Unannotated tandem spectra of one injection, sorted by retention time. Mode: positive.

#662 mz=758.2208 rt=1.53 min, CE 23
85.871 48
90.899 57
149.045 119
167.056 70
189.016 50
210.984 49
221.085 198
223.063 71
225.043 79
228.961 125
228.974 63
239.096 158
248.297 54
281.051 593
295.103 80
299.061 999
341.018 183
355.069 406
359.028 424
369.123 82
415.036 410
429.088 627
503.108 568

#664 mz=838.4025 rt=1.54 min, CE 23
196.866 383
216.923 369
356.756 408
372.737 457
430.696 583
488.656 520
490.654 805
546.614 592
548.612 487
567.197 393
606.568 537
636.949 384
778.450 464
780.444 999
782.445 507

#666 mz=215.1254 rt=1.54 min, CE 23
215.070 13
215.089 37
215.125 999

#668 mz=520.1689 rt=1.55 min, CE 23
89.060 12
133.086 18
177.112 20
219.016 14
228.959 14
228.973 14
264.720 13
433.722 13
503.306 17
511.872 14
520.168 999

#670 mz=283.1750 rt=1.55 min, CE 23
51.037 808
89.060 717
150.073 613
196.008 683
203.086 999

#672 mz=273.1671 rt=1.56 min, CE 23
273.132 51
273.167 999

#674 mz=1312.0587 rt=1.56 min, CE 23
202.088 33
228.967 96
396.948 30
666.526 52
668.522 47
670.511 31
778.447 79
780.443 226
782.441 624
784.438 999
786.435 765
788.430 187
952.317 33
958.312 79
960.308 136
962.307 122
1020.263 62
1158.329 31

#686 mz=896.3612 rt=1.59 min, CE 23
127.085 291
161.054 278
221.789 322
236.064 294
340.000 319
430.696 500
488.656 411
546.614 999
548.611 360
606.569 515
664.531 355

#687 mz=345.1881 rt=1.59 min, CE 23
78.954 8
100.083 8
207.884 9
345.188 999

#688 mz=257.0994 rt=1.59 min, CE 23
80.948 89
82.945 28
90.859 16
138.907 17
203.070 20
257.100 999

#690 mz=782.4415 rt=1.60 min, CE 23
196.865 73
198.863 85
228.968 83
254.823 127
256.820 239
258.818 83
312.783 102
314.779 192
316.777 116
370.741 80
372.738 302
374.735 237
376.731 40
428.699 133
430.696 793
432.693 999
434.690 258
486.659 63
488.655 427
490.652 663
546.613 275
548.610 712
550.608 365
604.572 98
606.570 266
608.566 273
664.526 75
666.524 71

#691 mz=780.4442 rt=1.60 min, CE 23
82.945 32
196.866 107
198.862 61
254.824 220
256.821 267
258.818 54
312.783 113
314.779 173
316.776 47
370.741 131
372.738 267
374.734 159
428.699 342
430.696 999
432.693 568
486.660 171
488.655 639
490.652 425
544.618 109
546.613 619
548.559 53
548.610 692
604.571 182
606.569 264
662.531 63
664.528 64
780.450 32

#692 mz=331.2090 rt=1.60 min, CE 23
331.154 22
331.171 29
331.209 999

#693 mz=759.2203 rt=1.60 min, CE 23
120.884 105
149.046 122
202.169 148
221.084 209
228.968 119
239.095 258
281.051 397
282.055 133
299.062 999
300.062 640
341.019 140
355.071 254
356.071 376
359.029 296
360.027 286
415.036 295
416.038 444
429.090 460
430.090 608
503.108 274
504.106 500
712.549 123
728.330 109

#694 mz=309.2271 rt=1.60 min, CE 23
133.932 209
174.058 999
223.127 215
249.086 255
263.120 318

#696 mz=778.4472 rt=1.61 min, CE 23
153.020 45
196.865 142
205.066 43
228.963 127
254.824 262
256.822 175
312.783 177
314.779 118
370.741 314
372.739 282
428.699 746
430.696 999
486.658 506
488.655 701
521.650 49
544.615 300
546.614 829
602.575 74
604.574 359
624.572 49
662.529 87

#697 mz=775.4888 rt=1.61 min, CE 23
146.873 407
202.089 821
262.902 460
334.072 588
397.279 439
428.701 999

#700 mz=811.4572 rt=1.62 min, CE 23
87.011 296
90.990 228
138.907 271
252.814 244
254.826 259
256.822 483
258.818 496
356.391 263
373.698 238
374.736 547
432.694 668
434.691 628
438.020 325
459.714 471
461.710 431
490.652 951
492.650 999
517.671 440
550.609 507
552.610 292
577.630 363
695.896 245
755.035 289
780.443 513
782.438 585
784.439 473

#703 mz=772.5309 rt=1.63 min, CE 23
80.905 178
111.998 190
199.888 173
204.899 188
228.966 999
239.096 198
281.184 189
295.104 202
442.662 192

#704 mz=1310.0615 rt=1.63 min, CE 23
228.968 76
233.232 33
649.951 34
666.524 59
668.522 45
688.312 35
778.449 80
780.444 462
782.441 941
784.437 999
786.435 447
788.433 130
927.844 32
956.318 68
958.312 172
960.313 208
962.305 48
976.813 38
1018.270 46
1190.042 34

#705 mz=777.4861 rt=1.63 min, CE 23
85.060 319
178.923 298
202.089 534
228.960 581
228.973 566
428.701 948
430.698 999
440.318 330
486.657 532
488.655 491
492.099 302
544.617 496
546.613 613
604.568 328
729.106 283

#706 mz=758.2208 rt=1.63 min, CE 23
80.948 197
85.930 186
149.045 303
207.103 181
221.085 245
239.095 174
259.968 154
281.050 380
282.051 267
283.049 358
299.061 999
300.062 449
301.061 242
355.071 243
356.069 419
357.070 236
359.028 230
361.026 351
393.381 229
415.040 398
417.036 266
429.090 546
430.090 400
431.088 688
459.193 220
505.107 324
694.089 175

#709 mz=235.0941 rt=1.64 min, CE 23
111.855 13
179.106 20
235.094 999

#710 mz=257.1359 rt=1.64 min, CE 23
80.948 40
82.945 7
86.898 6
111.070 7
115.090 6
138.906 8
170.109 7
174.135 7
203.176 6
228.970 15
257.136 999

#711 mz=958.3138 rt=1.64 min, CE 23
228.965 144
405.732 116
426.026 139
430.698 359
432.694 375
434.692 192
451.041 119
453.863 133
488.655 309
490.653 451
510.705 134
515.013 123
546.614 335
548.610 999
550.608 654
552.608 153
556.746 129
604.575 198
606.570 529
608.565 617
664.530 748
666.522 856
668.524 419
724.484 206
782.443 423
784.438 226
839.009 130
897.984 158

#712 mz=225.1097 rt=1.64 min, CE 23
68.058 14
109.065 16
121.850 15
151.113 15
157.973 14
207.100 18
207.138 19
225.110 999

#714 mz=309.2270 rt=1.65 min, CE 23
101.121 847
111.100 803
228.969 999
277.158 728

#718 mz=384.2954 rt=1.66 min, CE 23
52.212 891
55.795 953
56.875 785
59.208 809
59.771 782
69.852 903
93.786 913
95.979 865
97.192 848
109.393 999
120.996 958
216.312 777
257.489 893

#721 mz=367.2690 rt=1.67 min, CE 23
81.027 401
93.098 339
141.980 380
160.043 999
161.033 400
228.971 647
246.236 399
331.224 333

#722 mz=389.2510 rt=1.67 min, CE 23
311.137 7
389.251 999

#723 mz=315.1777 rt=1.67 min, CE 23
80.948 7
108.984 5
315.178 999

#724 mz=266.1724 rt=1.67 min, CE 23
266.173 999

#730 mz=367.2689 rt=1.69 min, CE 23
54.944 815
60.630 839
65.618 797
73.701 811
103.610 999
112.642 888
148.291 758
202.703 756
260.844 799
318.519 883

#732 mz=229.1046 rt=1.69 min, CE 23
157.083 5
229.104 999

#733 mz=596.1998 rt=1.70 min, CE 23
202.066 6
228.959 6
596.200 999

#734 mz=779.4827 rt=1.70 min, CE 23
201.011 215
228.962 279
372.738 398
393.456 190
430.698 999
432.694 463
488.656 994
490.651 551
541.190 209
546.614 550
548.612 461

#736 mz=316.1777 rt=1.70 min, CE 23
90.010 8
110.984 9
146.871 9
241.144 8
316.179 999

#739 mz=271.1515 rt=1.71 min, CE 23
106.015 7
171.063 11
271.152 999

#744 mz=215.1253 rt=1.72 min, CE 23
215.071 10
215.089 19
215.125 999

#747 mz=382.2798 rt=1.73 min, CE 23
112.133 930
135.859 999

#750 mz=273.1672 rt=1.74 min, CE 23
273.167 999

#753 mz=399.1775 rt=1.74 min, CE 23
55.997 22
93.947 20
129.131 27
159.160 21
228.966 37
399.177 999

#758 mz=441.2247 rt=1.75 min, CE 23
84.967 18
182.955 17
277.059 24
313.258 18
441.224 999

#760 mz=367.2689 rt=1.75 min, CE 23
103.063 459
108.977 529
133.929 506
202.066 999
202.089 940

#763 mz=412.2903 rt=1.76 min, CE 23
55.932 904
158.945 964
175.117 882
228.960 948
248.886 759
284.048 809
310.728 999
338.743 819
390.739 925

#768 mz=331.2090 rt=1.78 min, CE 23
331.209 999

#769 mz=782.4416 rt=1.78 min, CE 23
196.865 92
198.862 80
200.860 42
228.972 70
254.823 177
256.821 305
258.818 135
312.781 81
314.779 152
316.777 134
370.742 82
372.738 270
374.734 182
376.732 42
428.699 162
430.696 603
432.693 999
434.691 231
488.654 391
490.652 749
546.614 268
548.610 710
550.608 338
604.570 62
606.569 270
608.565 195
664.527 72
666.523 105

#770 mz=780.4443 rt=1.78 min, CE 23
196.866 60
198.862 41
215.772 39
228.971 60
240.246 41
254.824 243
256.821 142
312.783 105
314.780 117
316.777 56
370.741 166
372.738 344
374.736 69
428.700 354
430.697 999
432.694 493
486.659 202
488.655 611
490.652 436
544.617 117
546.614 551
548.610 608
604.572 173
606.570 297
664.527 69

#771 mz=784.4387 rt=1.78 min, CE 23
82.945 62
196.867 66
198.862 79
216.922 60
254.823 64
256.820 254
258.818 238
314.780 189
316.777 138
318.773 73
372.738 164
374.735 384
376.733 140
430.697 470
432.694 999
434.690 701
436.689 142
488.655 179
490.653 591
546.613 105
548.611 476
550.608 809
552.603 271
606.571 131
608.566 375
610.566 169
619.388 55
666.529 64

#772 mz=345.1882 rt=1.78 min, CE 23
91.902 14
165.198 14
202.089 26
268.081 15
322.268 14
331.127 14
345.184 999

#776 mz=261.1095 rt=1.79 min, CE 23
63.046 9
82.104 9
84.972 10
155.070 10
228.966 11
261.110 999

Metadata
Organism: Homo sapiens
Acquired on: Thermo Orbitrap Exploris 240
Sample: time: 48 hours post infection; strain: HFF-hTERT fibroblasts; treatment: mock infection; material: cultured fibroblast cells; infection status: Uninfected
Project: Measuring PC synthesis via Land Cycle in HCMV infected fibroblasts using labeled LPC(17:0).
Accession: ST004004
